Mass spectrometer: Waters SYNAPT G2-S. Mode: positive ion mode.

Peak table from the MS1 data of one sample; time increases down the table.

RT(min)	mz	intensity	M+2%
8.69	171.149	1.0e3	-
8.69	299.161	8.6e2	-
8.69	149.023	6.6e2	-
8.69	580.664	4.2e2	-
8.69	243.119	2.5e2	-
8.69	138.980	1.8e2	-
8.77	146.979	2.3e2	-
8.77	332.331	2.2e2	-
8.77	430.386	1.9e2	-
8.77	138.102	1.4e2	-
8.82	361.146	4.8e2	-
8.82	277.213	2.5e2	-
8.82	134.070	2.3e2	-
8.82	194.120	2.0e2	-
8.90	200.862	3.1e2	-
8.90	161.095	3.1e2	-
8.90	174.127	3.0e2	-
8.90	551.435	1.8e2	-
8.96	251.161	2.5e2	-
8.96	132.078	2.4e2	-
9.02	261.130	4.9e2	-
9.02	227.124	3.1e2	-
9.02	343.295	2.5e2	-
9.09	282.278	7.9e2	-
9.09	331.221	5.0e2	-
9.09	223.208	3.6e2	-
9.09	125.071	2.1e2	-
9.09	291.154	1.5e2	-
9.09	277.179	1.3e2	-
9.15	363.251	4.8e2	-
9.15	207.110	2.8e2	-
9.15	152.021	2.7e2	-
9.15	252.877	2.2e2	-
9.15	155.155	1.4e2	-
9.15	149.115	1.2e2	-
9.15	100.075	1.1e2	-
9.23	138.055	2.4e2	-
9.23	159.018	2.0e2	-
9.23	335.058	1.7e2	-
9.29	399.307	7.3e2	-
